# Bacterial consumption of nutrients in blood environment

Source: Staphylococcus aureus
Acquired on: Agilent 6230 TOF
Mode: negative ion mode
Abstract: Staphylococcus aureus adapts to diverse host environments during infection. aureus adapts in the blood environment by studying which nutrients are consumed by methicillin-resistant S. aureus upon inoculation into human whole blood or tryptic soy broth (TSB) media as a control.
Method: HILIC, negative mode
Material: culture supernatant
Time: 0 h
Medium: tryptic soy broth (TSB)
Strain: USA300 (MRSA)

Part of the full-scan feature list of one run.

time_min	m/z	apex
10.17	628.306	1.5e5
10.24	399.154	1.3e5
10.25	461.181	9.6e4
10.27	337.075	4.8e5
10.27	259.059	2.4e5
10.27	132.922	7.5e4
10.29	286.078	6.1e4
10.32	626.296	5.8e5
10.39	144.922	1.9e5
10.39	135.970	1.5e5
10.39	215.031	6.9e4
10.40	293.048	9.4e4
10.44	61.988	2.1e5
10.44	132.867	1.1e5
10.44	134.889	9.8e4
10.47	955.971	3.5e5
10.49	80.975	1.4e6
10.55	208.971	8.6e4
10.59	956.974	7.4e4
10.60	429.128	1.0e5
10.67	286.070	4.9e5
10.67	364.086	4.6e5
10.67	488.192	1.9e5
10.67	313.089	8.6e4
10.69	660.310	8.9e4
10.77	957.969	1.2e5
10.79	532.236	9.1e4
10.84	300.085	4.7e5
10.84	378.102	3.3e5
10.84	502.208	1.7e5
10.84	275.123	1.4e5
10.84	327.104	7.2e4
10.94	580.309	9.3e5
10.97	698.310	8.2e4
11.04	248.959	5.1e5
11.05	322.068	6.1e4
11.07	96.960	1.5e5
11.07	295.049	1.5e5
11.07	102.956	8.0e4
11.09	373.065	2.3e5
11.09	197.962	8.9e4
11.09	497.171	7.2e4
11.09	305.078	6.5e4
11.14	170.943	9.8e4
11.15	134.867	9.1e4
11.29	263.090	3.0e5
11.29	341.106	1.6e5
11.29	465.212	1.2e5
11.32	673.316	5.9e4
11.34	190.037	2.7e5
11.34	392.159	2.7e5
11.34	303.121	2.4e5
11.34	505.243	1.1e5
11.34	217.056	6.5e4
11.35	268.054	1.1e6
11.35	381.138	4.9e5
11.35	687.418	3.7e5
11.35	422.214	1.8e5
11.35	524.247	1.7e5
11.35	477.282	8.4e4
11.35	535.298	6.1e4
11.37	309.130	9.7e5
11.37	688.331	1.0e5
11.37	387.223	9.9e4
11.39	574.335	1.3e6
11.42	154.061	1.5e6
11.42	267.145	8.0e5
11.42	268.144	1.3e5
11.42	328.172	7.0e4
11.44	567.331	8.7e4
11.44	521.325	7.8e4
11.45	173.103	2.5e5
11.45	557.304	1.3e5
11.45	413.250	1.1e5
11.45	759.425	1.0e5
11.45	347.214	6.9e4
11.47	287.095	7.7e4
11.47	285.101	6.9e4
11.50	241.093	9.0e5
11.50	258.181	2.3e5
11.50	431.181	1.4e5
11.50	354.177	1.3e5
11.50	324.166	1.3e5
11.50	372.174	8.1e4
11.50	509.196	6.7e4
11.52	555.350	6.2e5
11.52	359.228	3.2e5
11.52	255.109	3.0e5
11.52	420.233	9.9e4
11.52	274.140	8.8e4
11.54	225.098	5.5e5
11.54	253.129	3.5e5
11.54	358.158	1.0e5
11.54	339.090	9.2e4
11.54	261.075	7.4e4
11.54	158.980	6.3e4
11.54	280.141	5.9e4
11.55	244.165	6.8e5
11.55	345.212	2.1e5
11.55	315.202	8.5e4
11.55	380.141	6.4e4
11.57	364.198	2.2e6
11.57	395.203	2.2e5
11.57	478.191	1.2e5
11.57	432.186	6.3e4
11.57	500.174	6.2e4
11.59	331.197	1.1e5
11.59	465.245	7.2e4
11.60	487.287	3.7e5
11.60	547.287	1.7e5
11.60	405.177	6.0e4
11.62	237.090	1.1e6
11.62	145.097	4.7e5
11.62	373.191	1.6e5
11.62	180.971	1.3e5
11.62	281.072	1.3e5
11.62	295.049	1.2e5
11.62	191.102	9.7e4
11.62	435.234	9.3e4
11.62	305.078	8.3e4
11.62	527.316	6.7e4
11.64	291.202	3.6e5
11.64	451.229	2.0e5
11.64	406.217	9.8e4
11.64	301.187	7.6e4
11.65	181.073	9.4e4
11.65	632.340	8.0e4
11.65	154.061	7.6e4
11.69	343.126	2.5e5
11.69	331.162	9.6e4
11.70	225.098	4.6e5
11.70	282.121	2.7e5
11.70	381.188	7.9e4
11.70	484.243	6.4e4
11.72	246.145	8.3e5
11.72	444.228	7.4e5
11.72	307.150	6.4e5
11.72	412.255	1.4e5
11.72	360.138	1.1e5
11.74	216.134	4.5e5
11.74	252.111	1.9e5
11.75	549.278	2.6e5
11.75	644.308	1.5e5
11.75	330.127	1.1e5
11.77	366.138	1.4e5
11.77	421.143	1.2e5
11.77	232.129	1.2e5
11.77	135.970	8.5e4
11.77	382.119	5.9e4
11.79	445.230	1.8e5
11.79	545.259	8.0e4
11.80	558.220	1.6e5
11.80	268.104	1.4e5
11.80	480.205	1.1e5
11.87	302.100	3.0e5
11.89	292.071	1.0e5
11.90	515.265	6.8e4
11.95	318.096	6.8e4
11.97	170.832	5.2e5
11.97	168.835	3.4e5
11.97	174.827	1.9e5
12.10	483.292	8.6e4
12.24	469.276	1.0e5
12.25	718.352	7.5e4
12.35	677.336	4.0e5
12.44	160.841	6.8e5
12.44	164.835	2.1e5
12.50	300.122	1.8e5
12.52	378.138	3.0e5
12.57	96.960	2.5e5
12.62	373.065	1.7e5
12.74	870.413	9.1e4
12.75	282.156	3.7e5
12.75	318.132	2.1e5
12.75	652.341	1.5e5
12.75	396.149	9.8e4
12.75	659.372	6.2e4
12.75	515.318	5.9e4
12.79	395.240	8.3e4
12.80	248.959	6.2e5
12.80	492.292	1.7e5
12.80	180.972	9.9e4
12.82	420.195	6.4e4
12.82	342.179	6.2e4
12.89	516.231	2.6e5
12.89	647.271	8.3e4
13.04	629.351	7.0e4
13.12	1149.580	1.0e5
13.14	230.954	6.1e4
13.15	256.954	3.0e5
13.15	178.976	1.2e5
13.15	206.971	1.1e5
13.15	306.936	8.9e4
13.17	228.964	5.9e4
13.22	240.959	7.7e4
15.43	162.838	3.9e5
15.43	164.835	1.3e5
15.43	255.821	1.0e5
15.45	160.841	4.0e5
